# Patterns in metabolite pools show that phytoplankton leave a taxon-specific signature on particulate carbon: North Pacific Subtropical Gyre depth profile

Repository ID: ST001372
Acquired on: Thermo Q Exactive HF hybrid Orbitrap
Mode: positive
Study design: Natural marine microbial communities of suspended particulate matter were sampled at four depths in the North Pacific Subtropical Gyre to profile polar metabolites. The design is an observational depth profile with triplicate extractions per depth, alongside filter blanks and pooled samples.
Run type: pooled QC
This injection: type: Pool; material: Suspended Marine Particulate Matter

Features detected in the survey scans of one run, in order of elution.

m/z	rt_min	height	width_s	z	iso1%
192.138	7.03	4.5e4	4	-	-
342.228	7.05	2.0e4	2	-	-
261.110	7.07	6.7e4	3	1	13
245.136	7.07	5.7e4	3	1	18
163.075	7.07	4.4e4	5	-	-
141.984	7.07	2.5e4	3	-	-
239.128	7.07	2.4e4	4	-	-
99.014	7.07	2.3e4	2	-	-
456.275	7.09	2.1e5	3	1	28
111.021	7.09	2.3e5	5	-	-
141.984	7.10	2.3e4	6	-	-
419.207	7.11	2.0e4	2	-	-
111.522	7.12	2.0e4	3	-	-
223.138	7.13	2.2e4	3	-	-
225.055	7.13	2.0e4	3	-	-
111.021	7.13	2.3e5	3	-	-
148.106	7.13	3.9e4	3	-	-
188.564	7.17	7.9e4	18	-	-
216.096	7.17	4.9e4	17	-	-
111.522	7.17	2.3e4	15	-	-
318.264	7.17	2.2e4	2	-	-
196.170	7.18	4.2e4	4	-	-
99.014	7.18	2.6e4	8	-	-
173.079	7.19	6.1e4	347	-	-
637.308	7.19	5.3e4	2	1	33
453.344	7.20	3.8e4	2	2	52
412.291	7.20	3.6e4	11	1	32
199.988	7.21	2.9e5	2	1	6
91.030	7.21	3.4e4	75	-	-
417.246	7.21	2.0e4	10	-	-
212.165	7.22	1.6e5	3	1	13
230.175	7.22	9.7e4	2	1	12
141.984	7.22	2.3e4	6	-	-
184.170	7.22	2.3e4	3	-	-
275.233	7.22	2.2e4	2	-	-
209.060	7.23	2.5e4	3	-	-
127.039	7.25	1.3e5	2	-	-
158.154	7.25	1.2e5	6	1	8
141.047	7.25	5.8e4	2	-	-
419.207	7.26	2.1e4	4	-	-
287.141	7.27	2.9e4	3	-	-
401.196	7.27	2.4e4	3	-	-
199.988	7.28	2.9e5	2	1	5
99.014	7.29	2.4e4	5	-	-
156.991	7.31	1.1e5	22	-	-
111.021	7.32	2.3e5	14	-	-
421.222	7.32	5.0e4	2	1	21
263.128	7.32	2.4e4	3	-	-
342.264	7.32	5.9e4	3	1	19
216.095	7.32	4.4e4	20	-	-
403.212	7.32	3.9e4	3	-	-
127.039	7.33	3.4e5	2	-	-
141.047	7.33	1.8e5	2	1	9
195.123	7.33	1.5e5	5	-	-
151.097	7.33	1.2e5	2	-	-
111.044	7.33	1.1e5	2	-	-
130.087	7.33	9.1e4	2	-	-
99.045	7.33	7.8e4	2	-	-
110.060	7.33	6.3e4	2	-	-
126.055	7.33	6.1e4	2	-	-
96.045	7.33	6.0e4	2	-	-
124.040	7.33	5.7e4	2	-	-
183.989	7.33	5.2e4	23	-	-
127.050	7.33	5.0e4	3	-	-
113.024	7.33	4.5e4	2	-	-
171.006	7.33	4.3e4	197	-	-
183.136	7.33	3.8e4	2	-	-
114.055	7.33	3.5e4	2	-	-
112.076	7.33	3.4e4	2	-	-
118.087	7.33	3.4e4	2	-	-
181.102	7.33	3.1e4	2	-	-
104.071	7.33	3.1e4	2	-	-
128.071	7.33	3.1e4	2	-	-
132.102	7.33	2.8e4	2	-	-
213.160	7.33	2.8e4	64	-	-
171.102	7.33	2.3e4	2	-	-
109.029	7.33	2.2e4	3	-	-
199.133	7.33	2.0e4	3	-	-
138.055	7.33	2.0e4	5	-	-
142.086	7.33	1.9e4	4	-	-
156.984	7.34	6.9e4	315	-	-
315.265	7.34	2.7e4	3	-	-
199.988	7.35	3.0e5	5	-	-
191.107	7.35	2.4e4	4	-	-
141.984	7.38	2.1e4	4	-	-
216.196	7.39	2.9e4	2	-	-
539.286	7.39	2.8e4	3	-	-
323.186	7.39	2.0e4	4	-	-
328.106	7.39	5.4e4	3	-	-
111.021	7.40	2.0e5	3	-	-
223.097	7.41	2.3e4	4	-	-
199.988	7.41	2.7e5	2	-	-
99.014	7.41	2.5e4	3	-	-
111.522	7.41	2.3e4	10	-	-
500.380	7.43	8.4e4	6	1	24
483.353	7.43	4.2e4	5	1	28
505.335	7.43	3.2e4	5	-	-
141.984	7.43	2.6e4	4	-	-
123.046	7.44	2.3e4	5	-	-
183.989	7.45	2.2e4	2	-	-
